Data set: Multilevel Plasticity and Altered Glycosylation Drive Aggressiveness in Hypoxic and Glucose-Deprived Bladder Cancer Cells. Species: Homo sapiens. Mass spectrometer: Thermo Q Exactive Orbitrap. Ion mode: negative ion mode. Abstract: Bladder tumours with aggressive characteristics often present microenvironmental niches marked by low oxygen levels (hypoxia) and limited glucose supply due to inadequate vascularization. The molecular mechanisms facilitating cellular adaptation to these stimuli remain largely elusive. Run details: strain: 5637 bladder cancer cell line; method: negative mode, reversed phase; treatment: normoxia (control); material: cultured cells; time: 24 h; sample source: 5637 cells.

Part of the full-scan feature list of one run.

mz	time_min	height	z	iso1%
179.8649	12.82	1.0e5	-	-
222.0060	12.82	8.9e4	-	-
111.9365	12.82	7.8e4	-	-
89.9467	12.82	6.2e4	-	-
206.9887	12.82	5.6e4	-	-
201.8766	12.84	6.3e5	-	-
310.7932	12.84	3.0e5	-	-
257.8383	12.84	1.3e5	-	-
143.9112	12.84	1.0e5	-	-
141.9370	12.84	1.0e5	-	-
173.8285	12.84	5.1e4	-	-
342.7652	12.87	6.5e5	-	-
139.9374	12.87	3.7e5	-	-
901.5351	12.87	2.5e5	1	50
133.9440	12.87	2.4e5	-	-
151.9475	12.87	2.2e5	-	-
113.9253	12.87	1.1e5	-	-
116.9331	12.87	1.1e5	-	-
178.8769	12.87	8.9e4	-	-
312.7891	12.87	8.4e4	-	-
210.8493	12.87	7.3e4	-	-
81.9605	12.87	6.9e4	-	-
703.5214	12.87	5.8e4	-	-
81.9520	12.89	5.2e5	-	-
112.9541	12.89	4.4e5	-	-
111.9463	12.89	4.4e5	-	-
225.8657	12.89	3.9e5	-	-
208.8535	12.89	2.7e5	-	-
240.8258	12.89	1.8e5	-	-
344.7610	12.89	1.8e5	-	-
109.9411	12.89	1.6e5	-	-
137.9320	12.89	1.2e5	-	-
203.8725	12.89	1.2e5	-	-
406.7096	12.89	1.2e5	-	-
215.9101	12.89	1.1e5	-	-
80.9556	12.89	8.3e4	-	-
146.0161	12.89	6.9e4	-	-
111.0020	12.89	6.6e4	-	-
84.0080	12.89	6.2e4	-	-
374.7375	12.91	2.4e5	-	-
290.8071	12.91	2.0e5	-	-
167.9426	12.91	1.8e5	-	-
95.9512	12.91	1.6e5	-	-
136.9415	12.91	8.7e4	-	-
224.8780	12.91	8.5e4	-	-
307.1559	12.91	5.4e4	-	-
461.2672	12.91	5.4e4	-	-
311.2966	12.91	5.3e4	-	-
408.7051	12.91	5.0e4	-	-
80.9640	12.93	2.2e5	-	-
138.9401	12.93	1.1e5	-	-
390.7116	12.93	8.1e4	-	-
322.7792	12.93	7.5e4	-	-
143.8820	12.93	7.1e4	-	-
135.9389	12.93	6.2e4	-	-
79.9754	12.93	6.1e4	-	-
473.7727	12.93	5.9e4	-	-
346.8728	12.93	5.9e4	-	-
150.0416	12.93	5.1e4	-	-
144.9003	12.95	5.4e5	-	-
280.5975	12.95	5.1e5	2	23
320.7833	12.95	2.1e5	-	-
224.0216	12.95	1.7e5	-	-
352.7555	12.95	1.3e5	-	-
264.6116	12.95	1.2e5	-	-
281.5951	12.95	9.4e4	-	-
112.9264	12.95	8.1e4	-	-
376.7333	12.95	7.4e4	-	-
227.8616	12.95	6.2e4	-	-
154.9649	12.95	5.8e4	-	-
469.2854	12.97	2.1e5	-	-
143.8953	12.97	1.9e5	-	-
143.8959	12.97	1.7e5	-	-
147.8924	12.97	1.5e5	-	-
228.8579	12.97	1.4e5	-	-
541.7321	12.97	1.2e5	2	52
143.8547	12.97	9.8e4	-	-
377.2379	12.97	9.1e4	-	-
127.9473	12.97	8.5e4	-	-
79.9384	12.97	7.9e4	-	-
238.8343	12.97	6.5e4	-	-
145.9080	12.97	5.8e4	-	-
217.8493	12.97	5.5e4	-	-
146.8961	12.97	5.2e4	-	-
200.0325	12.97	4.6e4	-	-
207.8456	13.00	1.6e5	-	-
143.9083	13.00	9.2e4	-	-
156.0183	13.00	7.5e4	-	-
764.5568	13.00	7.2e4	-	-
208.9843	13.00	6.2e4	-	-
158.9180	13.00	6.0e4	-	-
477.7041	13.02	2.3e5	2	45
226.8702	13.02	1.4e5	-	-
335.2272	13.02	7.5e4	-	-
504.7280	13.04	4.0e5	-	-
246.8486	13.04	3.8e5	-	-
146.9045	13.04	2.8e5	-	-
490.7120	13.04	1.7e5	-	-
463.2148	13.04	1.4e5	-	-
535.3060	13.04	1.1e5	-	-
112.9881	13.04	1.1e5	-	-
513.3117	13.04	1.0e5	-	-
493.2200	13.04	8.7e4	-	-
141.0201	13.04	6.6e4	-	-
169.0264	13.04	5.0e4	-	-
366.9856	13.06	6.6e4	-	-
262.8227	13.06	6.2e4	-	-
491.3429	13.06	5.9e4	-	-
369.8792	13.06	5.6e4	-	-
154.9419	13.06	5.2e4	-	-
148.9059	13.08	4.4e5	-	-
224.8573	13.08	1.7e5	-	-
478.7124	13.08	1.0e5	-	-
470.7143	13.08	9.4e4	-	-
194.9057	13.08	7.0e4	-	-
884.5413	13.08	5.5e4	-	-
505.2295	13.10	2.1e5	-	-
224.8540	13.10	6.3e4	-	-
188.9353	13.10	5.1e4	-	-
492.7198	13.13	2.1e5	-	-
145.9050	13.13	1.5e5	-	-
168.9808	13.13	5.9e4	-	-
116.0246	13.13	5.1e4	-	-
119.0242	13.13	4.6e4	-	-
143.9215	13.15	1.7e5	-	-
865.5058	13.15	1.3e5	1	56
127.9264	13.15	1.1e5	-	-
379.6790	13.15	1.0e5	-	-
156.9910	13.15	7.6e4	-	-
143.9271	13.15	6.0e4	-	-
131.0230	13.15	5.6e4	-	-
570.4676	13.17	2.3e5	1	37
580.4965	13.17	1.6e5	1	47
475.7337	13.17	1.2e5	2	44
361.3125	13.17	1.1e5	-	-
128.9313	13.17	1.1e5	-	-
98.3967	13.17	5.1e4	-	-
194.8898	13.19	2.4e5	-	-
911.5692	13.19	1.5e5	-	-
597.3067	13.19	1.4e5	-	-
224.0601	13.19	1.1e5	-	-
95.9424	13.19	1.1e5	-	-
365.2379	13.19	9.8e4	-	-
777.5506	13.19	8.7e4	-	-
143.9107	13.19	7.8e4	-	-
214.8761	13.19	6.8e4	-	-
175.0256	13.19	5.0e4	-	-
488.7420	13.19	5.0e4	-	-
94.9798	13.21	1.4e5	-	-
248.9684	13.21	8.1e4	-	-
83.0239	13.26	6.3e5	-	-
135.0305	13.26	4.9e5	-	-
913.5810	13.26	5.7e4	-	-
146.9577	13.26	4.8e4	-	-
619.2914	13.26	4.5e4	-	-
297.2808	13.28	1.2e5	-	-
127.9957	13.28	7.1e4	-	-
146.0055	13.28	6.6e4	-	-
188.0323	13.28	5.9e4	-	-
523.3060	13.28	5.6e4	-	-
146.9714	13.28	4.8e4	-	-
116.9334	13.30	1.1e5	-	-
146.0189	13.30	6.2e4	-	-
206.9887	13.30	5.6e4	-	-
854.5955	13.30	5.2e4	-	-
108.0194	13.33	2.7e5	-	-
509.3287	13.37	8.8e4	-	-
146.0161	13.37	5.9e4	-	-
144.9970	13.37	5.4e4	-	-
146.9713	13.37	4.7e4	-	-
505.3344	13.39	1.4e5	-	-
116.9332	13.39	1.2e5	-	-
182.9852	13.39	1.1e5	-	-
323.2965	13.39	8.6e4	-	-
522.3241	13.41	4.6e5	1	32
145.0501	13.41	4.8e4	-	-
495.3049	13.44	8.5e4	-	-
307.9948	13.44	8.0e4	-	-
146.0197	13.44	5.7e4	-	-
145.0008	13.44	5.1e4	-	-
489.2795	13.44	4.7e4	-	-
459.3288	13.46	4.7e4	-	-
116.9332	13.48	1.1e5	-	-
146.0044	13.48	7.6e4	-	-
144.9842	13.48	6.6e4	-	-
186.0265	13.50	4.6e4	-	-
131.9896	13.50	4.4e4	-	-
128.9961	13.52	1.8e5	-	-
134.8897	13.52	4.4e4	-	-
156.9911	13.55	6.7e4	-	-
173.0816	13.55	4.6e4	-	-
703.5218	13.57	7.4e4	-	-
164.0209	13.59	3.7e5	-	-
349.2429	13.59	1.7e5	-	-
448.2752	13.59	1.0e5	-	-
144.9854	13.59	7.0e4	-	-
146.9590	13.59	6.1e4	-	-
146.0185	13.59	5.6e4	-	-
599.3223	13.61	5.0e5	1	26
887.5626	13.61	3.8e5	-	-
